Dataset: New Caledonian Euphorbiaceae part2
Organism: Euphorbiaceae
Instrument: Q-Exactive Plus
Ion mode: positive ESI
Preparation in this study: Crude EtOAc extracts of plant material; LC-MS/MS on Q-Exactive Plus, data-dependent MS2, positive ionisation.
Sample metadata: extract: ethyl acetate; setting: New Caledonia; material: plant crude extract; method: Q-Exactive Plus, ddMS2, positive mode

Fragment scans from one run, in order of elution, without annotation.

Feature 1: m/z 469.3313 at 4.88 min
95.0861 100
107.0860 80
109.1015 61
119.0856 54
121.1016 97
133.1014 55
135.1168 64
145.1013 42
147.1170 52
159.1171 64
161.1327 63
173.1325 65
175.1484 56
187.1483 40

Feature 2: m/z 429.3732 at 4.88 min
81.0705 76
95.0861 100
107.0861 55
109.1017 97
121.1016 65
123.1172 85
133.1015 40
135.1171 91
147.1172 31
149.1328 39
163.1484 30
175.1483 31
189.1639 36
215.1794 50

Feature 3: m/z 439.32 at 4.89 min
81.0705 60
95.0861 100
107.0860 73
109.1016 97
119.0858 66
121.1015 89
133.1012 71
135.1170 71
147.1169 54
159.1169 73
161.1327 57
173.1326 58
187.1481 57
201.1641 48

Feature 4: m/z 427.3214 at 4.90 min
95.0860 71
107.0860 49
109.1016 53
121.1015 74
133.1014 60
135.1171 47
147.1170 70
149.1326 43
161.1327 100
175.1484 59
187.1484 46
189.1641 44
201.1640 70
409.3103 64

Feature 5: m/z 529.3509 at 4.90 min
64.0032 3
511.3405 34
512.3444 7
529.3513 100

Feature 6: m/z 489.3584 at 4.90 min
81.0705 56
95.0862 100
107.0861 65
109.1018 73
121.1017 78
133.1016 57
135.1170 53
147.1172 58
149.1328 55
161.1328 71
163.1485 54
177.0915 50
201.1643 50
247.1700 66

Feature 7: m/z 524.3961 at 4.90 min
95.0861 69
107.0863 50
109.1019 65
121.1015 54
127.0757 64
145.1016 59
147.1170 42
149.1326 64
161.1327 94
163.1486 59
187.1485 49
201.1640 95
219.1745 100
247.1698 99

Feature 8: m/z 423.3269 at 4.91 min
85.0656 64
95.0863 92
107.0863 84
109.1020 83
119.0861 65
121.1018 100
133.1016 77
135.1174 71
145.1018 58
147.1173 91
159.1173 66
161.1332 63
175.1487 56
187.1489 64

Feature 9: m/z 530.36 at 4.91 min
511.3415 56
512.3445 35
513.3477 4
530.3553 100

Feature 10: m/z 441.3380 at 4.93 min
81.0706 56
95.0861 100
107.0861 68
109.1018 95
119.0862 49
121.1017 77
123.1173 44
133.1016 57
135.1173 57
147.1174 52
149.1328 39
161.1330 52
175.1486 52
187.1487 40

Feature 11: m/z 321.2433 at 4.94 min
69.0707 15
81.0706 17
93.0705 19
95.0861 100
105.0705 20
107.0861 20
119.0860 21
121.1017 17
131.0860 22
133.1015 18
135.1172 16
145.1015 29
159.1172 18
173.1330 24

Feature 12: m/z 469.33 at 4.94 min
95.0861 100
107.0860 89
109.1017 91
119.0858 80
121.1015 91
133.1015 71
135.1170 65
145.1015 55
147.1172 66
159.1171 72
161.1325 81
173.1328 52
187.1484 78
205.1592 67
